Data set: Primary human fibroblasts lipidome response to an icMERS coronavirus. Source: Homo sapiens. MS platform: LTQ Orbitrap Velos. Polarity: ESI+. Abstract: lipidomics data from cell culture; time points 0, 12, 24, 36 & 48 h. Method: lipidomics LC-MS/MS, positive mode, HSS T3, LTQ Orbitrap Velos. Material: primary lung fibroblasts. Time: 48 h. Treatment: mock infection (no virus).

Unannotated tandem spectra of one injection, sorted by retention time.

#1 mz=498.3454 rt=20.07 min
480.4506	100
437.3083	18
184.0470	14
185.1790	6
478.4555	5
186.0598	4
479.5583	3
104.0308	3
481.5420	3
438.3812	2

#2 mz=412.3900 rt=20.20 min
395.3881	100
394.3860	96
367.3588	48
352.3707	25
283.2870	24
354.3263	14
193.1020	11
272.2341	9
356.3545	9
384.8349	9
281.3205	9
355.2437	9
312.1944	8
100.9615	8

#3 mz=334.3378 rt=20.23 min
334.3374	100
241.2720	11
242.2753	5
91.0538	5
92.0571	4
240.2684	3

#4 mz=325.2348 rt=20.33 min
325.2348	100
307.2622	1
265.9886	1
95.0850	1
133.0318	1
123.1171	1
135.0810	1
141.1265	1
191.0107	1
129.0711	1
175.9471	1

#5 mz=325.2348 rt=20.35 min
307.2447	100
308.2895	23
289.3247	20
265.2313	19
253.3096	18
283.2034	12
267.2616	9
193.1004	9
297.2400	8
309.3704	7
269.2322	7
139.0819	7
293.2217	7
135.0775	6

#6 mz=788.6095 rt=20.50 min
771.6077	100
603.6112	53
184.0497	20
231.0851	20
173.1352	13
289.1560	11
770.2654	10
407.3260	6
347.3311	6
349.2604	5
291.1602	4
703.3907	4
189.1277	4
704.3762	4

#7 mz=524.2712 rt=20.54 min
507.4848	100
506.4594	54
463.2945	42
183.9996	24
185.0174	9
186.0308	9
464.3928	8
515.7522	5
167.8993	5
479.4979	4
504.5991	4
481.3793	3
450.5153	3
331.2642	2

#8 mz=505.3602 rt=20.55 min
445.2664	100
446.2751	93
128.9533	93
270.2408	82
460.3549	75
405.0559	72
115.9042	68
465.2140	64
178.0621	64
174.8876	62
355.9138	61
179.8131	56
254.1239	56
107.8980	55

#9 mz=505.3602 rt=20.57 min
487.3390	100
460.8525	32
488.4641	29
447.3309	23
449.4541	22
364.3248	18
496.9496	17
417.4615	15
420.1213	15
462.8370	14
371.2128	11
446.3635	11
392.9232	10
375.2465	9

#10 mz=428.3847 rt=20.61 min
318.9441	100
341.1167	100
383.2840	60
410.4365	52
270.2724	43
269.2633	37
411.4110	37
365.3237	32
359.0415	29
285.2982	22
401.8334	19
368.3724	18
309.3281	17
288.3033	16

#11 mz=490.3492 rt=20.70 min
213.1851	100
115.0754	34
128.9538	9
365.9926	8
442.0552	8
449.7990	7
425.2168	6
484.0286	6
483.1749	6
173.1739	6
230.7485	6
307.2867	6
465.8169	6

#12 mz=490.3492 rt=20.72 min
213.2065	100
473.4287	79
472.5557	43
413.3814	23
227.2725	11
431.4587	10
455.2039	9
481.7142	8
445.3201	8
115.0731	7
432.3354	7
471.7942	7
482.3983	6
430.3330	6

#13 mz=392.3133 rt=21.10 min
374.4080	100
262.2145	82
250.2295	43
221.1690	20
276.2750	15
220.1902	12
280.1682	12
222.1945	11
375.4278	11
347.3611	11
264.3325	9
149.0167	8
261.1940	7
279.2133	7

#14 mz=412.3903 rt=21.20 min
352.4323	100
394.3405	82
395.3180	82
412.3900	41
349.4301	32
367.3352	27
366.3992	24
301.2520	22
370.2554	19
365.0201	14
404.3967	14
385.4619	13
213.2113	12
163.0758	10

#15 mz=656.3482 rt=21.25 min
639.5587	100
638.4056	13
640.2969	5
598.6520	5
576.3256	5
545.4310	5
593.6617	4
571.5577	4
313.3056	4
595.5054	3
415.3231	3
447.7515	3
366.1218	2
530.1690	2

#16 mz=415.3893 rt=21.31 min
352.3631	100
336.3675	40
335.3557	30
210.2388	21
142.0681	19
370.4008	18
212.1243	14
334.2979	12
397.3123	9
226.1871	9
228.1847	7
224.2084	7
351.4231	5
317.3195	4

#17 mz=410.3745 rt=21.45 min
350.3493	100
352.3367	33
392.4146	21
393.4286	11
369.2694	6
148.0550	5

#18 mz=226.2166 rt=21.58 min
208.1434	100
209.1300	36
166.0945	25
86.0669	23
167.1060	20
72.0606	15
100.0671	11
170.1807	10
173.0823	9
180.1308	9
184.0852	9
141.0492	8
128.1442	5
144.1514	5

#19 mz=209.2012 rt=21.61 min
191.1087	100
182.2126	19
139.1348	17
149.0651	15
167.9717	13
166.0670	12
125.0776	10
150.0128	9
163.1955	8
153.1075	7
152.1184	6
135.0774	6
95.1074	5
131.0820	5

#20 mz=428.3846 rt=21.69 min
341.0953	100
318.9904	83
411.4115	78
383.3457	75
365.3443	57
410.4079	22
343.1133	17
359.0234	15
371.1507	15
369.3062	15
241.2077	15
314.7234	14
393.4395	14
402.1200	12

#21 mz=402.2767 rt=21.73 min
283.2850	100
384.3245	96
385.3650	70
394.3927	63
342.1639	30
344.3671	20
357.2532	19
346.3150	17
304.8132	17
358.3133	16
367.1866	13
284.3419	9
329.2380	9
296.3185	9

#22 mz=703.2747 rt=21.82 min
617.2979	100
383.2503	15
469.2581	15
235.1172	15
618.3279	13
199.0169	12
531.2117	8
685.5773	7
401.2190	5
433.3260	5
451.2839	4
184.0835	4
686.4433	4
148.9287	4

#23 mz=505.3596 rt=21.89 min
307.3106	100
128.9526	56
446.2745	50
228.2044	37
198.1489	29
308.3134	29
180.0996	21
465.2466	20
380.8258	18
115.0047	17

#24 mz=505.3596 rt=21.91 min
487.4295	100
488.4134	92
445.4255	50
308.3533	41
228.2289	39
227.1647	38
469.3231	30
307.3398	26
447.4541	24
446.3532	21
442.4353	18
428.4475	17
316.2473	17
460.4427	15

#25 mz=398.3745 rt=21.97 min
128.9533	100
340.8823	71
100.1125	48
380.3480	43
290.0794	41
370.1283	34
150.9003	31
131.8455	31
212.2215	30
249.8780	27

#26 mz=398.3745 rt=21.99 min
380.3389	100
299.1397	99
353.3258	43
381.2506	22
199.0818	22
363.4372	18
366.0287	15
340.2871	15
338.2780	11
339.2725	11
292.2847	10
297.3360	9
293.3035	9
342.3033	9

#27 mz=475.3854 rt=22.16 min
419.3059	100
457.4960	91
363.3042	39
459.4171	37
417.3960	23
415.2497	22
458.4688	20
321.2761	15
408.3169	13
467.2514	13
416.2657	13
391.1047	13
369.3210	10
390.2086	10

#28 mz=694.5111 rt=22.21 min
677.5714	100
307.2823	35
685.9529	21
676.6818	11
686.6872	5
291.1148	4
532.0640	4
233.1715	3
635.5183	3
561.0676	3
610.3892	3
474.1171	3
407.2298	3
633.6282	3

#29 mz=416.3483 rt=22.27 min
399.3748	100
229.2092	73
398.3023	72
371.3232	45
305.1861	43
228.2124	42
223.1207	28
283.2459	26
361.3215	24
331.1771	20
373.1708	20
269.2351	19
385.8925	19
177.1559	18

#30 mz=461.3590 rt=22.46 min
418.2405	100
176.9925	33
461.3638	10
417.2391	9
177.9952	7
120.9658	5
195.0034	4
400.2282	4
348.2901	4
145.9976	3
338.2716	3
128.9534	3
443.3600	3
140.1430	3

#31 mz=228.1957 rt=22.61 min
211.1082	100
193.1414	92
175.1579	39
210.1473	18
97.1045	5
129.0606	5
151.0984	3
111.0669	2
95.1334	2
212.0843	2

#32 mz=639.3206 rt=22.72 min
611.4473	100
583.3324	26
369.2200	12
621.3626	5
433.2163	4

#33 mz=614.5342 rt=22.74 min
502.5360	100
475.5054	47
503.5022	28
597.6213	16
460.4872	16
501.8658	11
476.5380	8
140.1025	4
415.3440	4
596.6156	4
599.6586	3
363.4010	3
348.3985	3
542.5520	2

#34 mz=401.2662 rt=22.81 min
383.3753	100
341.3010	43
201.2015	38
343.4238	26
345.3312	22
329.2879	17
392.8991	16
355.3042	15
384.4487	15
281.2982	12
327.2678	9
255.2953	9
200.1513	7
271.1885	6

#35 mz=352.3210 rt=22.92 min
95.0852	100
109.1010	93
335.2940	86
352.3236	74
123.1167	62
127.0726	41
239.1981	41
317.2841	34
127.1117	31
137.1324	25
240.2012	20
209.1898	19
121.1011	18
97.1010	15

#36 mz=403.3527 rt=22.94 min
284.2666	100
403.3584	93
283.2634	52
128.9542	4
123.1168	3
320.8627	3
153.9284	3
113.9087	3
270.3091	3
110.8663	3

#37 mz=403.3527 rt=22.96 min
284.2324	100
216.0661	97
283.2634	57
135.0153	42
329.1882	36
200.2213	35
385.3218	31
163.1081	18
181.1358	15
145.0910	11
198.0540	10
180.1125	7
183.0966	7
245.2130	7

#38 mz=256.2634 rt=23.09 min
256.2670	100
238.2387	68
239.2690	26
220.2466	14
214.0229	14
170.2006	8
200.2176	7
109.1426	6
228.2743	5
125.0303	5
203.2031	4
111.0826	4
81.0260	4
137.0172	4

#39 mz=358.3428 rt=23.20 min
297.3683	100
340.2900	48
341.3024	22
313.2368	22
191.1931	18
298.2893	18
270.2188	14
284.3336	11
269.0896	11
342.2234	7
211.2325	7
302.2310	6
323.3627	6
286.2663	5

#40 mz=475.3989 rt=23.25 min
363.3506	100
321.3229	25
460.4944	18
364.3445	15
403.4174	7
419.2849	5
457.4604	5
209.1263	5
322.3016	4
461.4860	4
404.4235	3

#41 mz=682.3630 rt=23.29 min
581.2426	100
637.3054	52
582.2459	17
525.1801	17
638.3088	11
393.0866	4
526.1841	2

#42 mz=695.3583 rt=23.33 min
678.6561	100
677.5904	65
686.9992	48
610.1880	18
395.3819	17
639.4465	16
635.5350	13
307.0291	12
599.0978	12
597.8590	10
637.6028	10
625.9529	10
620.5931	8
656.2966	8

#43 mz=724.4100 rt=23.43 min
675.3629	100
706.6240	90
664.5100	76
716.2101	74
690.7165	68
647.6735	65
663.0444	63
424.0983	57
707.5663	53
591.1084	47
666.6707	47
680.9519	46
705.7733	44
370.9975	41

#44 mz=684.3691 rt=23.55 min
583.2488	100
639.3113	58
582.2455	34
569.4031	15
527.1876	15
526.1866	10
638.3088	6
359.0276	5
341.0178	4
581.2410	4
221.0832	4
225.0430	4
355.0714	3
394.0917	3

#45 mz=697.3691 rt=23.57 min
581.2420	100
637.3051	64
659.2870	18
525.1731	10
493.1095	7
464.3787	5
478.3000	5
555.1378	5
377.0935	5
257.1758	5
415.7593	4
126.0686	4

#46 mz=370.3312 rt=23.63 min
106.0095	100
309.2964	52
352.3918	32
87.9930	16
353.2880	15

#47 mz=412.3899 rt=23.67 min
376.3348	100
239.0210	36
394.3814	31
141.0528	22
159.0525	15
395.2845	13
227.0927	12
257.0512	7
354.4301	6
331.0589	6
221.0341	6
352.4025	4
377.4022	4
319.0522	4

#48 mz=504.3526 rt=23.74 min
241.1663	100
487.3348	36
287.1083	20
427.3141	12
486.4756	7
378.2611	2
445.3625	2
485.2524	2

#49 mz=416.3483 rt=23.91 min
283.2630	100
345.9766	38
297.2793	30
346.9739	26
327.9641	18
344.9772	10
377.9460	6
243.2426	6
132.9001	6
313.0598	6
122.9728	6
167.1110	6

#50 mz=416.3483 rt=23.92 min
283.2253	100
399.4035	92
398.4683	91
297.2726	58
371.1747	46
305.2235	38
353.3921	24
331.3118	23
328.0222	20
347.2110	15
335.3893	12
339.3029	12
388.2448	12
327.0431	11

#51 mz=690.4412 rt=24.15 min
241.2282	100
473.3508	90
427.4081	65
613.5284	61
287.1772	38
673.7131	5
673.0729	5
555.5173	4
472.6936	3

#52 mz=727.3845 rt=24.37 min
669.5259	100
668.6844	22
633.0759	18
709.6801	17
573.8225	13
642.2643	12
629.7462	11
716.1835	9
683.2577	9
532.3419	8
684.1068	7
671.3983	7
533.5157	6
424.3644	6

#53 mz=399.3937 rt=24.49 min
354.4043	100
299.1971	52
381.3448	19
255.2933	9
199.1155	8
353.6935	7
339.3184	5
343.3017	4
296.3691	3
273.2755	3
382.4076	3
355.7375	2

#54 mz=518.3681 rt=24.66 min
241.2192	100
501.4053	40
441.3652	38
301.1861	15
500.7764	9
115.0278	7
499.7197	3

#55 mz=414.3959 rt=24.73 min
344.9764	100
326.9659	57
354.3324	56
128.9537	46
247.2632	43
133.9478	35
102.9342	34
139.0475	32
158.1803	31

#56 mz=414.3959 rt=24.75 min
414.3930	100
397.3508	52
396.3857	35
379.3910	14
356.3327	12
398.4420	10
327.1274	10
336.3416	9
373.4485	8
355.3861	7
369.4135	7
255.3150	6
351.2298	6
368.4297	5

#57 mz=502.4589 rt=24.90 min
390.3451	100
363.3237	39
389.4238	8
140.0325	7
251.2197	4
391.3392	4
485.4274	3
377.2149	2
364.4022	2

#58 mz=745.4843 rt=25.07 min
684.3358	100
685.1572	66
660.5432	52
687.6024	50
727.6409	39
728.7339	37
688.5052	36
642.4556	32
604.6803	28
611.6912	25
184.0007	25
699.7195	24
603.6104	24
556.7609	21

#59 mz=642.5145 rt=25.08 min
133.0858	100
177.1119	26
526.2933	6
465.2386	6
460.7505	5
342.3963	5
97.1008	5
564.7687	4
205.9933	4
158.2033	4
162.0930	4
201.1317	4
349.7296	4
92.9631	4

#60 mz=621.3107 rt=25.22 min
565.3427	100
566.3716	29
415.2666	3

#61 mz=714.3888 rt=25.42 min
613.2678	100
669.3304	88
369.1822	40
557.2058	20
301.1563	3
181.0260	3
313.1197	2

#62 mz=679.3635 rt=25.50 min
662.5807	100
661.4667	94
301.2397	63
423.1783	39
621.5527	39
671.1124	35
184.0372	31
619.6591	28
648.0833	27
401.3195	24
505.2618	20
587.5087	18
605.1953	15
451.5013	12

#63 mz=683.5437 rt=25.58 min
607.5827	100
429.2218	31
647.5720	27
638.4868	24
625.6450	18
666.5273	13
665.4562	13
427.1382	12
355.0336	8
609.5859	8
648.4648	7
301.3082	7
428.3987	6
511.5458	5

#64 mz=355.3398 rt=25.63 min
338.3398	100
337.3472	99
295.2021	83
155.1239	28
127.1199	24
267.0356	17
296.2906	16
302.3765	15
313.0878	7
226.2536	7
285.0924	7
95.0020	6
240.2368	5
222.2047	5

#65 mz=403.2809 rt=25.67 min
385.3365	100
329.0291	94
283.2866	59
386.2513	39
284.2730	35
343.2375	26
358.3458	24
362.2867	21
375.2344	20
345.2986	18
361.1687	16
197.2333	16
371.3309	13
269.2447	12

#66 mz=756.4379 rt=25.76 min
669.4068	100
697.6177	50
738.6375	11
698.7530	10
184.0463	10
180.1532	8
696.8463	7
724.5406	6
655.3984	5
693.6073	5
387.4365	5
739.5557	5
670.7404	5
628.9764	5

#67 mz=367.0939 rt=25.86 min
123.1166	100
109.1015	58
137.1322	55
111.1166	53
97.1010	49
311.2146	40
151.1489	30
163.1478	26

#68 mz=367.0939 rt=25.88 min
309.0374	100
340.1858	31
307.2151	13
123.1132	8
311.3031	6
109.1395	4
136.9948	3
321.3784	3
139.1461	3
165.1104	3
163.1407	3
207.2602	3
305.3771	2
179.1953	2

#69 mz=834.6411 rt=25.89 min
133.0858	100
747.4899	96
184.0731	37
134.0891	24
177.1119	24
117.0905	15
178.1160	11
207.9977	11
90.0627	10
146.9813	5
746.5542	4
536.2847	4
111.1169	4
400.7086	4

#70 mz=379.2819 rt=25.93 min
334.3317	100
361.3578	83
319.2098	39
362.2756	16
337.2125	7
323.2595	7
351.3770	7
267.1272	6
343.3386	6
321.2010	6
137.0413	5
317.2718	5
320.1729	5
295.0351	5

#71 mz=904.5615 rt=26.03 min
687.4987	100
441.3781	85
501.3533	77
627.5415	76
827.6334	68
641.5479	56
241.1752	50
301.1915	31
427.3395	16
629.4928	16
315.2354	14
887.7933	10
755.5145	5
886.8625	4

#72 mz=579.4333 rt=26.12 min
301.2234	100
496.4608	32
570.6340	12
562.6877	10
302.3489	9
561.4316	9
524.6620	8
535.5048	7
571.4681	4
322.6635	4
505.6165	3
494.2000	3
543.8550	3
519.4942	3

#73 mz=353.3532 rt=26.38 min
335.3426	100
308.3282	48
336.3885	38
317.2541	25
151.1209	22
233.2465	17
109.0407	16
193.2085	15
191.1950	14
123.0696	13
165.0143	13
293.3155	12
309.3079	11
295.1190	8

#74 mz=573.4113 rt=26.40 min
555.4945	100
513.3652	98
426.4724	74
514.5950	63
556.6089	60
487.1316	53
488.1771	39
516.8054	35
378.1704	33
489.2713	32
529.7726	31
515.5360	25
527.6065	25
537.8391	25

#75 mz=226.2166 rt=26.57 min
208.1698	100
166.1672	53
167.1298	50
209.2249	45
168.1537	22
100.0639	19
194.1380	19
180.1555	17
122.9587	17
182.1205	13
140.0637	12
121.0656	12
136.1785	10
142.0189	8

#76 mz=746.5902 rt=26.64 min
184.0733	100
133.0859	42
177.1124	11
134.0891	11
178.1152	6
90.0629	4
117.0910	4
746.5875	4
111.1170	3
221.1379	3
301.1623	3
255.2334	3
97.1008	2
311.3637	2

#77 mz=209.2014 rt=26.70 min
191.0728	100
149.0154	26
151.1761	25
167.1633	23
153.1867	20
121.0693	19
135.1339	15
125.0905	15
168.0274	11
177.1750	10
173.1685	10
163.1569	9
139.1401	8
193.1908	7

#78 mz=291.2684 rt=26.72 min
273.2176	100
291.2644	16
151.0588	14
137.0844	13
274.2432	12
207.1714	11
123.1051	8
163.1202	8
193.2111	8
95.0641	7
179.1076	7
189.1455	7
121.0374	6
109.0965	6

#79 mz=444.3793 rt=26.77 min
427.4200	100
426.4135	57
241.2387	37
359.1461	29
327.2648	26
389.4248	26
399.4372	18
429.3478	15
386.3024	14
341.2672	14
370.4531	14
398.7035	14
323.2713	13
408.3522	13

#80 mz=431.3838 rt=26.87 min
244.1082	100
173.0533	33
228.1416	20
209.0667	14
163.0731	11
226.1221	10
243.2418	9
191.0828	8
272.1448	6
386.3524	6
149.0573	4
198.0912	4
130.9867	4
95.0276	4

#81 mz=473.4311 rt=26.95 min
473.4356	100
455.4771	94
417.3037	70
244.1587	46
456.2945	45
458.5571	35
413.5009	34
427.3979	23
279.2050	19
173.0418	18
389.1259	16
286.2004	16
209.2184	15
386.3599	14

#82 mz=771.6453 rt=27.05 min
754.7285	100
712.7361	17
386.3734	11
687.6163	6
383.4189	6
753.3870	6
562.3267	5
707.7814	5
621.4312	5
739.8220	5
738.9525	5
713.7078	5
177.0789	5
758.8511	4

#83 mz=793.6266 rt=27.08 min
408.3752	100
608.5142	38
735.7608	33
775.3062	21
776.4284	16
250.1874	13
709.6902	12
606.7270	12
695.8088	11
708.5486	9
604.4804	9
222.1103	8
752.6627	7
699.4741	7

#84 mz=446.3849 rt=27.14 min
430.2378	100
428.4259	54
429.4329	51
401.3838	27
342.2907	17
410.2190	13
431.2128	13
244.1152	12
288.2267	11
390.3160	11
299.1274	10
355.2238	10
123.0627	10
437.6851	10

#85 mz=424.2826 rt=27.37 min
237.1643	100
266.1848	35
407.3627	29
406.4101	21
265.2768	19
422.3674	17
378.3119	13
282.2423	12
310.2772	4
379.3929	4
222.1835	4
338.9143	3
238.0118	3
230.2838	3

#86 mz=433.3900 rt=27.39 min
98.9839	100
210.9504	13
128.9537	6
343.0514	6
327.2517	6
226.2729	5
407.7006	4
242.7456	4
113.1275	4
425.2779	4
247.9177	4
134.0907	4
116.9289	4

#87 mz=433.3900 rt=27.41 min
415.4959	100
320.9553	88
323.0400	58
416.3744	41
245.2002	35
246.1951	27
211.0913	24
244.0741	22
373.1552	18
209.1271	15
349.1815	15
95.0762	15
174.2086	14
359.3575	14

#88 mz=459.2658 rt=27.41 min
403.2034	100
459.2659	17
347.1405	13

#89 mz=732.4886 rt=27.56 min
515.3144	100
255.1911	63
455.3483	60
655.5032	54
315.1566	39
183.9867	32
715.6841	12
714.7009	8
723.6240	5
571.4624	4
401.3705	3
201.1564	3
583.4164	3
672.3188	3

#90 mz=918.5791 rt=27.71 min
701.4101	100
501.3199	58
455.4127	54
841.6294	51
255.1768	38
641.6512	33
655.5242	32
301.1526	29
441.4116	16
783.6389	8
315.2455	4
629.5104	4
769.6054	4
201.1319	3

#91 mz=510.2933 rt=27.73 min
449.2870	100
167.8700	8
450.3026	6
426.3645	3
493.4667	3
492.4619	3
384.2902	2
